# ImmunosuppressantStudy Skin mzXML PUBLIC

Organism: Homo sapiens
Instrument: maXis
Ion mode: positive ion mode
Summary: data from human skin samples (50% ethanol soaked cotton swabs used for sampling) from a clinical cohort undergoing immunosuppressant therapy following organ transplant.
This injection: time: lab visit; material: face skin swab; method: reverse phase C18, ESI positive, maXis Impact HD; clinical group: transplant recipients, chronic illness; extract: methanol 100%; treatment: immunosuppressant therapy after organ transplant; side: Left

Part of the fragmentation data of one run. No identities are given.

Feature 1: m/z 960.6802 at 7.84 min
115.110  139
171.139  1000
172.142  226
173.150  195
189.125  104
199.169  97
227.201  725
228.204  122
311.295  337
335.208  106
383.212  118
494.353  99
957.582  95
960.667  193

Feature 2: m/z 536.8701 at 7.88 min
135.109  350
151.154  330
186.060  320
206.155  301
207.099  631
219.143  350
256.265  524
282.274  787
283.267  505
311.245  340
311.299  922
312.303  602
533.382  350
535.362  1000

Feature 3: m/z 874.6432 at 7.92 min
89.059  28
133.087  92
171.139  123
177.113  57
227.201  191
228.204  34
309.279  41
311.295  1000
312.298  218
325.272  36
355.325  36
857.615  25
872.627  24
874.641  52

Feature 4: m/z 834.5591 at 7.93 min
133.088  42
171.139  46
172.141  43
177.112  35
227.200  56
228.203  56
309.281  70
311.295  495
312.298  274
313.302  41
830.611  41
831.621  60
832.575  41
834.561  1000

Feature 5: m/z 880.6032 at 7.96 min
167.098  119
227.202  367
249.145  125
283.264  376
311.295  498
312.300  225
313.300  134
314.303  149
324.893  137
347.235  131
451.334  128
451.365  157
876.552  128
880.598  1000

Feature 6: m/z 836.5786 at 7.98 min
89.058  93
133.084  104
177.113  154
227.128  91
283.265  111
309.279  229
310.278  100
311.296  250
314.308  86
505.347  89
832.846  102
833.542  211
834.566  177
836.579  1000

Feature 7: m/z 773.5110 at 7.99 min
109.101  44
133.085  72
177.113  32
265.252  79
291.266  32
305.152  36
309.278  1000
310.282  231
311.293  176
312.297  73
349.180  32
481.260  41
507.270  34
569.315  38

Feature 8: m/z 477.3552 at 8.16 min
93.069  74
101.059  74
109.100  72
151.076  72
205.113  83
222.118  79
238.181  79
239.188  76
311.296  116
365.166  83
371.149  81
403.215  95
475.335  76
477.354  1000

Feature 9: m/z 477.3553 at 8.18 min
111.088  57
145.102  49
149.143  57
158.085  57
159.115  56
165.091  51
174.997  60
193.123  51
217.160  56
221.116  84
235.125  70
251.050  86
475.331  152
477.353  1000

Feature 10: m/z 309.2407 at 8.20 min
77.041  63
79.101  53
99.077  49
105.070  133
109.068  74
121.104  67
135.045  777
136.046  85
146.072  229
151.121  60
161.096  1000
162.101  107
177.054  83
237.887  60

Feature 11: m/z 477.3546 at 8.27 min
147.042  22
154.094  26
155.114  24
161.005  24
171.015  24
175.150  21
189.104  26
193.087  24
211.096  22
221.137  26
283.258  32
362.189  24
474.385  25
477.354  1000

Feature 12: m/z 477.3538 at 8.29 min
133.105  60
165.129  47
175.108  44
198.190  44
200.997  44
250.054  44
250.149  46
277.223  44
305.131  135
306.133  83
362.196  67
457.280  46
475.407  50
477.354  1000

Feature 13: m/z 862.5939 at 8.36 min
171.139  44
172.141  24
199.169  51
200.171  50
227.200  56
255.230  46
256.238  42
283.263  31
309.278  42
311.292  45
858.622  26
859.631  30
860.595  34
862.592  1000

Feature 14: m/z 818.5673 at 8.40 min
171.138  44
172.140  39
173.147  19
199.168  35
200.174  40
227.203  41
228.203  24
255.231  30
256.240  31
311.294  25
814.616  29
815.543  22
816.529  16
818.567  1000

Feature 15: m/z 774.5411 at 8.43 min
199.170  21
200.174  32
201.172  15
227.201  56
228.202  22
311.298  26
355.070  22
774.541  1000

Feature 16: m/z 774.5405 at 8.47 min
111.089  58
255.233  64
285.009  56
311.292  99
319.196  70
355.067  73
356.066  58
359.031  53
417.226  81
517.276  73
771.495  100
771.555  72
772.510  56
774.539  1000

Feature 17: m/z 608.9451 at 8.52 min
99.081  537
115.076  454
167.106  547
173.128  435
173.157  759
183.101  444
189.125  444
221.128  435
227.200  1000
231.190  426
255.232  491
323.181  463
369.257  509
487.319  630

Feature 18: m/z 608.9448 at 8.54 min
133.102  417
149.093  463
173.153  1000
174.155  417
311.226  491
321.232  472
347.275  463
371.249  435
423.370  472
485.345  491
561.414  444
605.454  426
606.445  694
607.414  528

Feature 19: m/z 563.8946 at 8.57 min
153.092  101
167.110  151
177.091  97
195.101  83
199.171  121
227.201  1000
228.204  127
234.225  83
255.234  120
282.279  118
310.311  118
561.328  94
561.416  355
562.334  99

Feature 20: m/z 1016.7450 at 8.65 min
133.087  34
171.139  25
199.169  214
227.201  1000
228.204  174
255.232  221
256.236  26
271.228  67
283.263  46
315.251  26
359.279  20
1014.717  24
1016.743  120

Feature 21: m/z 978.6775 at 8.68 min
199.169  62
227.201  151
228.205  142
255.232  63
256.233  40
283.268  40
517.392  39
519.401  40
559.524  41
974.701  49
975.640  78
976.645  39
976.716  42
978.676  1000

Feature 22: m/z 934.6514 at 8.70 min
199.171  14
227.202  141
228.204  99
229.208  32
233.118  13
255.232  16
309.275  9
517.386  23
930.698  13
931.655  9
931.695  24
932.703  13
934.651  1000

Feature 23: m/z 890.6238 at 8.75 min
133.089  20
200.170  23
227.202  97
228.205  75
229.207  27
255.232  33
309.278  58
310.284  45
886.668  24
887.587  23
887.612  23
887.635  16
888.630  18
890.624  1000

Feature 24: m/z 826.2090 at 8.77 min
99.079  39
133.086  55
177.117  42
199.168  75
227.201  1000
228.204  237
255.233  106
256.237  41
309.279  851
310.280  147
311.290  79
437.235  67
823.550  42
823.594  60

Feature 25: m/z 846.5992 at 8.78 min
199.169  13
227.201  94
228.204  72
229.208  35
255.232  13
256.236  11
309.279  40
311.292  11
842.641  14
846.599  1000

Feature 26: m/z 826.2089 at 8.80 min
89.059  37
133.086  82
177.115  41
227.201  123
228.204  37
247.243  68
265.253  39
309.280  1000
310.284  236
325.271  54
349.186  55
353.309  68
393.214  72
437.236  47

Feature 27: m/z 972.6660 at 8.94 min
89.059  37
133.087  110
177.113  77
188.102  38
265.251  53
266.255  38
283.174  38
283.264  88
309.279  1000
310.282  263
311.288  38
325.273  44
353.305  38
972.666  80

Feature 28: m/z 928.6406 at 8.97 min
133.086  123
144.077  52
166.091  42
177.113  82
188.103  63
221.140  49
265.253  42
283.264  251
284.268  62
299.258  43
309.280  1000
310.283  293
353.306  61
928.642  80

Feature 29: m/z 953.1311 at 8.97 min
109.100  79
133.085  111
166.091  102
221.139  78
265.254  71
283.264  184
309.281  1000
310.284  270
311.291  174
353.306  74
950.643  123
951.166  73
951.627  277
953.132  654

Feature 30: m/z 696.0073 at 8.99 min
115.112  247
117.091  178
173.154  405
214.157  149
233.078  178
233.175  151
309.279  1000
310.282  471
311.226  166
311.293  537
387.268  160
429.286  156
430.280  199
487.327  151

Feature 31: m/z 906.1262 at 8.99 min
133.086  192
177.112  64
265.253  95
283.173  54
283.264  239
284.268  65
299.258  42
309.279  1000
310.283  264
311.288  57
437.237  44
902.623  198
903.120  174
903.635  199

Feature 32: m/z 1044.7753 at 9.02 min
199.170  155
227.201  921
228.206  157
255.232  1000
256.236  234
271.230  64
283.264  180
284.265  71
309.279  284
310.284  53
311.295  326
312.299  89
1043.212  61
1044.776  272

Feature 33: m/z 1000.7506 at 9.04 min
199.170  48
227.202  971
228.205  155
255.233  1000
256.236  176
271.228  35
283.263  67
299.259  26
309.279  31
311.293  36
359.278  20
387.311  20
1000.749  227

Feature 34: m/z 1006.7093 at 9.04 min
227.201  93
228.203  88
229.207  26
255.234  112
256.237  62
257.240  24
309.281  65
310.284  14
353.301  14
1002.750  37
1003.688  26
1003.753  24
1005.199  15
1006.708  1000

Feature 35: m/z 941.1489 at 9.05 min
177.112  48
227.202  80
255.232  79
265.253  55
283.263  143
284.265  36
307.259  37
309.279  1000
310.284  268
311.292  161
325.274  58
327.290  41
939.603  122
941.145  47

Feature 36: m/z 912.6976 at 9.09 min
227.202  1000
228.205  128
255.233  1000
256.236  132
912.698  198

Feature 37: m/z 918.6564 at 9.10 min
227.201  61
228.204  36
229.207  16
255.233  70
256.236  44
257.238  23
283.263  17
309.279  21
311.296  18
914.703  14
915.702  13
918.657  1000

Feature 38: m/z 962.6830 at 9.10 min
109.103  59
199.167  89
200.171  54
227.206  69
283.253  113
309.278  161
311.295  105
325.274  61
647.504  56
958.650  57
959.667  168
960.638  82
960.680  93
962.681  1000

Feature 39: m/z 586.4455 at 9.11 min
81.083  89
167.107  119
195.137  98
261.144  102
275.164  100
277.144  141
301.175  109
305.174  1000
319.188  148
330.219  98
355.286  121
377.270  112
521.386  446
522.384  173

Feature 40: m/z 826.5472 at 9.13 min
95.085  39
133.087  87
177.112  40
227.200  149
255.232  182
256.235  40
309.280  873
310.281  157
311.294  1000
312.299  186
325.272  75
377.214  39
421.241  52
824.639  44

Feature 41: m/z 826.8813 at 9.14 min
133.086  133
227.202  894
228.205  168
255.233  1000
256.235  162
257.239  52
265.251  50
283.265  51
309.280  810
310.284  169
311.295  901
312.299  200
325.273  94
824.644  138

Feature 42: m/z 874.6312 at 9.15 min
227.201  46
228.204  48
229.207  14
255.232  49
256.236  46
257.240  17
309.279  14
870.676  12
874.631  1000

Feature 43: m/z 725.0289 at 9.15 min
115.113  348
117.092  229
133.088  242
173.156  1000
227.201  222
232.199  275
262.254  818
283.265  354
284.268  460
285.266  225
309.279  457
417.218  235
469.290  563
723.504  265

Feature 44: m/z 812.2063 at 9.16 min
109.102  46
133.086  121
177.114  43
199.096  40
265.251  48
309.280  909
310.284  269
311.295  1000
312.298  226
313.303  38
325.275  109
377.215  82
437.236  32
645.449  31

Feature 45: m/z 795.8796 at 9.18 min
89.060  33
117.091  31
133.087  49
177.112  58
227.201  69
265.253  40
309.280  786
310.284  204
311.296  1000
312.298  203
325.274  97
421.242  46
437.236  37
793.563  30

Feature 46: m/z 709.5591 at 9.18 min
133.085  15
141.093  20
199.172  15
227.199  45
228.205  18
283.261  18
309.280  30
311.297  21
429.261  35
645.448  22
671.455  17
706.529  21
707.580  142
709.559  1000

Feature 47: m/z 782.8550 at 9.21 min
227.202  969
228.205  131
229.208  20
255.233  1000
256.236  161
309.279  51
311.295  69
312.298  23
780.618  94

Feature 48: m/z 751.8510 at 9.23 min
89.059  31
95.084  32
133.086  76
177.113  42
227.200  91
265.253  44
309.279  746
310.282  185
311.295  1000
312.299  193
325.273  70
377.213  36
421.241  33
437.235  31

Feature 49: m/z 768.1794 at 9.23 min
133.086  139
177.111  100
255.234  83
283.265  312
284.265  133
309.280  927
310.283  127
311.295  1000
312.299  196
325.275  212
377.215  92
437.242  99
485.285  87
487.292  72

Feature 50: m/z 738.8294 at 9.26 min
227.202  923
228.205  154
255.233  1000
256.236  165
283.264  20
309.279  38
311.296  45
736.593  65

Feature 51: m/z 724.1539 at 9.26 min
89.059  39
95.086  35
133.088  42
177.114  58
247.244  35
283.263  82
284.269  61
309.280  823
310.284  123
311.295  1000
312.299  242
325.274  73
377.220  39
421.240  32

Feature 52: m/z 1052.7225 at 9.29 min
133.088  65
177.113  43
265.252  36
291.268  29
309.279  672
310.283  123
311.295  1000
312.298  170
313.299  32
325.275  95
327.291  33
1049.742  42
1050.239  46
1052.719  111

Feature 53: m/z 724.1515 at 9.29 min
97.103  89
215.140  91
227.203  94
265.253  155
283.264  372
284.268  267
309.279  1000
310.283  216
311.294  982
312.300  251
313.300  94
325.275  112
377.210  145
419.220  88

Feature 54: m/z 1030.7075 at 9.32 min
133.086  69
177.111  40
265.254  45
309.279  619
310.282  209
311.295  1000
312.296  270
313.301  45
325.275  93
355.321  46
377.217  34
1027.725  50
1028.231  48
1030.705  119

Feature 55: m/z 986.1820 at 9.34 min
133.086  81
177.113  44
265.254  36
309.280  781
310.283  158
311.295  1000
312.298  240
313.301  48
325.274  90
326.279  28
327.288  43
393.214  26
983.696  57
986.182  142

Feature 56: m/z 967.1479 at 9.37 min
121.103  46
257.175  35
309.280  812
310.283  188
311.295  1000
312.300  247
313.301  84
325.274  36
326.279  47
377.217  62
964.165  87
964.669  148
965.164  89
967.150  788

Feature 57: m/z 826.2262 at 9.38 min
97.103  71
133.085  69
157.122  56
191.185  62
247.243  130
265.256  139
283.265  91
309.279  1000
310.283  283
311.292  77
725.473  99
823.580  59
824.538  72
826.230  125

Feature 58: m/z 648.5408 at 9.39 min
109.101  24
171.141  27
199.170  195
200.174  26
227.201  888
228.205  150
255.232  1000
256.236  188
283.263  206
284.267  44
311.299  31
361.236  23
646.468  24
646.511  35

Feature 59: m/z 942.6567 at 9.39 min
133.085  75
177.112  41
265.252  29
291.269  28
309.279  853
310.284  178
311.295  1000
312.299  251
313.303  32
325.274  73
939.689  42
940.177  32
940.678  30
942.651  94

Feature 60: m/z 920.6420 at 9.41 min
95.086  29
133.086  79
177.114  44
265.253  48
309.279  716
310.282  181
311.295  1000
312.298  214
313.302  41
325.274  73
326.278  34
353.305  26
377.212  25
920.644  49

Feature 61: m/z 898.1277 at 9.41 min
133.085  56
177.113  46
247.239  37
265.252  52
291.266  34
309.279  880
310.283  179
311.294  1000
312.298  225
313.301  48
325.274  124
353.304  38
895.642  42
898.122  75

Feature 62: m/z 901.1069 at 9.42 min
309.279  750
310.283  269
311.294  1000
312.298  265
325.272  82
377.217  47
481.262  39
527.354  38
897.628  39
897.657  55
898.127  58
898.627  134
899.134  52
901.105  689

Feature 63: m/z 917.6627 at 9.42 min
97.102  29
133.089  49
177.111  29
265.250  31
309.279  660
310.284  196
311.294  1000
312.299  231
325.273  84
327.286  46
353.309  67
421.239  37
915.662  49
917.666  64

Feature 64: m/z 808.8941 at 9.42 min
107.084  49
111.118  51
177.111  44
247.243  78
265.253  101
266.258  72
283.262  136
309.280  1000
310.283  165
311.292  138
312.297  51
393.212  61
437.234  48
555.355  48

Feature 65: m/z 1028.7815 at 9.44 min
199.170  118
227.202  956
228.204  211
255.233  397
256.236  100
283.264  1000
284.268  218
285.268  28
309.280  30
311.295  143
312.298  57
327.290  48
359.277  28
1028.780  203

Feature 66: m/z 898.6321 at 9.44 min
95.085  45
177.112  79
255.229  60
265.252  54
309.279  767
310.283  230
311.295  1000
312.297  263
313.297  53
325.276  154
615.427  47
895.660  49
896.656  48
898.642  119

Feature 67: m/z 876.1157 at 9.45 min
133.086  52
177.112  42
265.253  52
309.279  819
310.283  182
311.296  1000
312.299  278
325.275  93
326.279  34
353.305  32
377.217  34
873.580  32
873.641  43
876.115  79

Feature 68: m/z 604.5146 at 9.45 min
171.124  38
199.169  157
227.159  61
227.201  1000
228.205  179
255.233  755
256.236  178
283.264  207
284.265  49
311.297  92
312.305  35
347.220  180
348.222  48
602.441  39

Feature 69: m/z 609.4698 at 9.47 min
58.045  17
117.092  17
233.231  18
252.239  17
297.104  22
299.161  47
300.162  18
301.178  21
315.171  18
327.196  41
382.028  18
606.465  26
607.473  19
609.470  1000

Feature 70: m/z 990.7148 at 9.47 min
227.202  73
228.205  50
255.233  40
256.234  30
283.263  66
284.267  73
285.270  36
309.279  31
311.293  25
312.303  21
986.756  34
987.751  24
987.764  22
990.715  1000

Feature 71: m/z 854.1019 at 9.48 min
89.059  69
177.113  69
247.246  50
255.234  63
265.254  55
309.279  833
310.283  146
311.294  1000
312.299  249
313.301  79
325.270  141
326.280  46
792.596  52
851.621  100

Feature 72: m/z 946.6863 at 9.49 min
227.201  51
228.204  36
255.232  37
256.235  29
257.238  16
283.264  48
284.267  57
285.271  16
309.280  28
311.295  15
942.733  17
943.724  17
944.631  11
946.688  1000

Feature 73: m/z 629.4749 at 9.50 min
184.106  37
255.233  43
283.264  308
284.268  91
317.173  1000
318.179  185
319.187  51
320.190  41
345.204  109
347.220  117
375.251  78
626.500  95
627.504  131
629.475  448

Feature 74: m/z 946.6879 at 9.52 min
199.169  17
227.200  58
228.205  39
255.232  19
256.240  19
283.262  76
284.268  63
285.271  18
286.276  18
311.295  35
312.297  18
943.658  22
943.688  21
946.687  1000

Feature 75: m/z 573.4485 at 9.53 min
153.114  73
227.201  501
233.114  1000
234.120  226
235.129  64
261.148  235
262.150  67
263.162  295
283.270  109
291.194  370
292.199  117
319.182  60
571.432  76
573.446  477

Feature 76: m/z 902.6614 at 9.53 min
227.200  41
228.205  31
255.234  36
256.236  46
257.238  12
283.263  35
284.269  40
285.270  14
309.278  11
311.293  13
898.702  10
899.706  12
900.709  9
902.662  1000

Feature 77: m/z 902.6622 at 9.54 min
227.201  50
228.205  33
229.206  16
255.233  26
256.237  26
283.264  39
284.267  36
285.271  20
898.709  14
899.704  10
902.663  1000

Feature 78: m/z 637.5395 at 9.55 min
149.097  26
153.062  24
153.126  24
167.104  28
233.115  35
283.263  56
284.272  46
285.263  31
315.153  47
329.213  32
341.211  25
634.503  36
635.489  24
637.537  1000

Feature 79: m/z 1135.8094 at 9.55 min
133.085  56
177.113  38
265.253  66
291.270  29
309.279  1000
310.283  272
311.289  45
335.296  34
353.306  39
393.207  30
441.359  35
1132.822  34
1133.842  28
1135.810  86

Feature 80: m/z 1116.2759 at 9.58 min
133.087  36
247.242  47
265.256  44
309.280  1000
310.285  204
311.286  56
335.296  44
349.186  42
393.212  43
437.239  34
1113.297  72
1113.787  47
1114.297  67
1116.275  326

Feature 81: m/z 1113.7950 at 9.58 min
133.086  50
177.112  46
247.244  27
265.254  74
283.263  28
291.267  28
309.279  1000
310.283  236
311.293  32
353.305  67
441.354  27
1110.813  32
1111.314  32
1113.793  86

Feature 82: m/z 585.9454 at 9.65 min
97.100  46
127.077  66
178.101  58
257.008  53
261.147  108
275.166  55
283.262  246
284.265  117
301.180  66
368.948  78
583.304  48
583.488  1000
584.391  48
584.432  61

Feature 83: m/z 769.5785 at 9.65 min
227.203  24
228.204  15
229.207  6
255.232  32
256.237  22
257.237  10
283.265  47
284.267  19
309.279  11
311.296  22
485.288  28
514.348  8
766.624  13
769.581  1000

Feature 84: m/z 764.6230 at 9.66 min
199.169  32
227.201  906
228.204  143
255.233  1000
256.235  162
283.264  969
284.267  163
309.279  47
311.295  131
312.299  27
764.623  103

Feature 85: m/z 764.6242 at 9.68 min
199.170  35
227.202  967
228.205  125
229.205  23
255.233  647
256.236  113
283.264  1000
284.267  191
311.294  77
764.622  87

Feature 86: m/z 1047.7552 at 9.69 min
109.101  34
121.102  31
133.085  90
149.133  26
207.104  37
265.252  79
283.266  35
284.266  30
309.280  1000
310.283  260
311.290  37
327.286  35
353.303  58
1047.757  88

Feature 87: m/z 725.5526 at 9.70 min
155.111  15
177.110  17
227.203  26
255.234  31
258.235  16
283.263  26
284.266  14
309.281  20
311.291  19
413.277  14
443.281  15
723.492  19
723.546  18
725.553  1000

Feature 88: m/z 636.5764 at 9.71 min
89.059  425
133.086  1000
167.108  438
177.113  836
179.066  425
209.122  366
257.246  418
283.176  621
283.262  836
284.269  706
301.274  366
407.335  542
451.362  373
636.570  817

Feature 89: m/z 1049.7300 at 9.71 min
133.086  93
147.050  63
189.095  50
207.107  71
247.242  76
265.254  100
283.265  96
309.280  1000
310.283  227
311.288  57
353.306  50
1047.240  53
1047.749  67
1049.732  216

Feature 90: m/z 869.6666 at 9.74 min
227.201  23
255.233  113
256.236  76
257.241  26
269.248  34
283.264  86
284.268  55
309.279  51
311.296  109
312.297  102
867.571  19
867.620  46
867.695  21
869.667  1000

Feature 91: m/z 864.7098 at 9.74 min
133.088  26
227.204  28
255.233  923
256.236  231
257.239  38
269.248  49
283.263  689
284.267  123
297.280  32
309.278  69
311.295  1000
312.298  290
313.299  37
864.705  165
